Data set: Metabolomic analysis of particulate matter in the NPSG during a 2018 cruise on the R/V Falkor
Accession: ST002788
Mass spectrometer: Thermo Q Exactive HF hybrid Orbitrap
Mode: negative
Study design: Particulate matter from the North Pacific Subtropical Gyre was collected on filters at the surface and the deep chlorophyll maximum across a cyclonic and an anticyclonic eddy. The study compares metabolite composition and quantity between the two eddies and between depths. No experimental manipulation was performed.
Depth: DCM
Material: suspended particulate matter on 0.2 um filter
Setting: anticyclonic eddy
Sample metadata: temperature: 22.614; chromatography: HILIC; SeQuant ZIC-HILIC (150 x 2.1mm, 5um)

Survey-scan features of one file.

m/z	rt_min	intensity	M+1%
115.075	20.70	2.2e5	-
93.033	20.71	2.3e5	-
716.256	20.72	2.1e5	-
644.299	20.72	2.0e5	-
143.107	20.72	1.7e5	-
258.909	20.72	1.7e5	-
761.752	20.74	4.5e5	-
780.233	20.74	3.7e5	-
310.935	20.74	3.0e5	-
750.262	20.74	2.8e5	-
351.874	20.74	2.3e5	-
156.954	20.74	2.2e5	-
681.756	20.74	1.8e5	-
65.997	20.75	6.6e5	-
125.034	20.75	5.7e5	-
108.019	20.75	5.2e5	-
111.019	20.75	4.5e5	-
149.046	20.75	4.5e5	-
569.814	20.75	3.8e5	-
689.436	20.75	3.5e5	-
98.024	20.75	3.3e5	-
747.247	20.75	3.2e5	-
75.008	20.75	3.1e5	-
186.078	20.75	2.8e5	-
621.286	20.77	5.4e5	-
676.111	20.77	4.5e5	-
630.771	20.77	2.3e5	-
727.785	20.77	2.3e5	-
808.396	20.77	2.0e5	-
129.055	20.77	2.0e5	-
381.880	20.78	6.4e5	-
629.780	20.78	3.8e5	-
822.755	20.78	3.4e5	-
830.724	20.78	3.3e5	-
738.114	20.78	2.9e5	-
270.929	20.80	6.4e5	-
720.768	20.80	3.3e5	-
173.046	20.80	1.9e5	-
124.971	20.81	3.9e5	-
833.216	20.81	2.2e5	-
788.085	20.81	2.2e5	-
157.122	20.81	1.9e5	-
767.749	20.83	6.9e5	-
694.765	20.83	5.8e5	-
789.779	20.83	2.5e5	-
545.820	20.83	2.5e5	-
663.275	20.83	1.8e5	-
73.028	20.83	1.7e5	-
352.868	20.84	3.9e5	-
111.055	20.84	3.9e5	-
800.729	20.84	3.7e5	-
885.695	20.84	2.9e5	-
138.066	20.84	2.9e5	-
588.300	20.84	2.7e5	-
139.975	20.84	1.8e5	-
185.975	20.86	2.3e5	-
833.742	20.87	3.6e5	-
349.390	20.87	2.5e5	-
747.790	20.89	2.8e5	-
697.441	20.89	2.6e5	-
99.019	20.89	2.6e5	-
60.957	20.89	2.1e5	-
485.854	20.90	4.1e5	-
841.708	20.90	3.1e5	-
788.731	20.90	2.3e5	-
255.233	20.92	1.8e5	-
112.984	20.92	1.7e5	-
760.087	20.93	4.3e5	-
667.285	20.93	3.6e5	-
626.128	20.93	3.2e5	-
82.040	20.93	3.1e5	-
114.935	20.96	3.1e5	-
304.902	20.97	3.8e5	-
675.279	20.97	3.6e5	-
98.024	20.97	3.5e5	-
727.250	20.97	3.1e5	-
189.078	20.97	2.9e5	-
895.368	20.97	2.9e5	-
82.974	20.97	2.4e5	-
145.978	20.99	6.7e5	-
390.372	20.99	5.3e5	-
865.372	20.99	4.5e5	-
830.729	20.99	4.0e5	-
655.789	21.00	6.7e5	-
277.925	21.00	5.2e5	-
843.382	21.00	4.0e5	-
335.398	21.00	3.8e5	-
810.730	21.00	3.5e5	-
470.838	21.00	3.2e5	-
803.742	21.00	2.9e5	-
711.766	21.00	2.7e5	-
486.856	21.00	2.4e5	-
143.107	21.00	2.0e5	-
81.014	21.00	2.0e5	-
61.005	21.00	1.6e5	-
675.778	21.02	2.6e5	-
273.954	21.03	2.1e5	-
273.925	21.05	2.7e5	-
740.262	21.05	2.7e5	-
817.397	21.06	6.3e5	-
